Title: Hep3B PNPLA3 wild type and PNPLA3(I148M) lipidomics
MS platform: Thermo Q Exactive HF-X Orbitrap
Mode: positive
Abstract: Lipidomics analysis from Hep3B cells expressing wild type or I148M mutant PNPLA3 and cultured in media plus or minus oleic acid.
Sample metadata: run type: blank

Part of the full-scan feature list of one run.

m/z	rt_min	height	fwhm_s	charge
1081.308	16.98	4.8e5	4	1
760.670	16.98	3.1e5	35	-
1590.440	17.07	2.2e5	4	1
725.609	17.10	6.5e5	472	-
985.879	17.13	1.4e6	28	-
745.697	17.19	2.3e5	28	-
723.601	17.20	4.7e6	721	1
591.565	17.28	2.5e5	150	-
621.629	17.31	2.2e5	9	-
949.868	17.34	2.9e5	4	-
214.488	17.34	2.8e5	16	-
967.880	17.35	2.7e7	6	1
1011.917	17.35	5.8e6	6	1
984.904	17.35	4.8e6	4	1
989.862	17.35	4.7e6	6	1
1026.947	17.35	8.1e5	6	1
1025.934	17.35	6.4e5	5	-
1289.115	17.35	4.4e5	5	-
1097.031	17.35	2.5e5	5	1
947.911	17.37	5.0e6	6	1
991.949	17.37	6.3e5	6	1
443.183	17.43	3.5e5	455	-
1665.460	17.43	3.3e5	4	1
230.124	17.46	4.1e5	370	-
1128.316	17.47	1.3e6	5	1
1156.326	17.47	2.5e5	4	-
1266.130	17.50	9.8e6	6	1
1283.157	17.50	6.3e6	6	1
1310.168	17.50	2.4e6	6	1
1288.112	17.50	2.1e6	6	1
1325.195	17.50	4.4e5	5	1
1304.087	17.50	2.6e5	6	1
1246.162	17.52	2.3e6	6	1
1290.199	17.52	2.2e5	6	1
1324.185	17.52	2.2e5	4	-
1264.192	17.52	2.2e5	6	-
995.911	17.58	6.9e5	6	1
647.558	17.60	6.6e5	6	1
642.603	17.60	2.8e5	5	-
607.566	17.60	2.2e5	5	-
1281.141	17.60	2.2e5	9	1
214.489	17.64	2.2e5	20	-
812.697	17.68	2.0e5	4	-
708.509	17.71	3.6e5	11	1
1740.476	17.73	3.4e5	4	1
752.655	17.86	2.3e5	4	-
735.630	17.87	4.1e5	6	1
1202.335	17.89	9.7e5	4	1
708.494	17.90	2.7e5	31	-
814.775	17.92	2.0e5	48	-
732.617	17.99	2.4e5	4	-
1813.496	18.01	2.8e5	4	1
721.579	18.02	6.9e5	5	1
743.639	18.02	6.0e5	13	1
745.696	18.07	2.1e5	14	-
561.572	18.08	2.3e5	99	-
995.911	18.13	1.2e6	6	1
1017.893	18.13	2.4e5	4	1
1040.956	18.13	2.4e5	4	-
1039.950	18.13	2.3e5	7	-
975.944	18.13	2.0e5	6	1
796.702	18.19	4.6e5	6	1
801.657	18.19	2.2e5	6	1
1276.353	18.25	1.2e6	4	1
1305.366	18.25	3.1e5	4	-
1888.518	18.26	2.7e5	4	1
1304.366	18.26	2.0e5	4	-
745.697	18.28	2.0e5	13	-
703.654	18.32	4.3e5	34	-
619.595	18.44	2.5e5	110	-
220.934	18.47	2.6e5	412	-
1351.373	18.57	1.8e6	4	1
1350.372	18.57	1.3e6	4	-
1378.386	18.57	3.1e5	4	1
745.697	18.73	2.2e5	44	-
731.662	18.76	2.6e5	55	-
1424.391	18.85	1.7e6	4	1
1452.402	18.85	3.4e5	4	1
800.723	18.85	2.5e5	153	-
760.671	18.99	2.7e5	5	-
940.884	19.00	3.7e5	7	1
923.854	19.00	3.0e5	6	1
589.603	19.05	2.4e5	39	-
350.266	19.06	2.7e5	151	-
1498.409	19.11	1.5e6	4	1
1527.421	19.11	4.4e5	4	1
1222.105	19.11	2.2e5	4	-
214.492	19.13	2.3e5	10	-
745.696	19.13	2.1e5	9	-
745.697	19.18	2.1e5	12	-
792.707	19.21	2.2e5	14	1
1230.166	19.30	3.1e5	6	1
1250.135	19.31	1.0e6	5	1
1267.156	19.31	9.0e5	6	1
1572.430	19.34	1.2e6	4	1
1600.441	19.34	3.2e5	4	1
1222.105	19.36	4.6e5	6	1
1239.131	19.36	3.9e5	4	1
1565.413	19.36	3.7e5	6	-
775.711	19.37	2.2e5	120	-
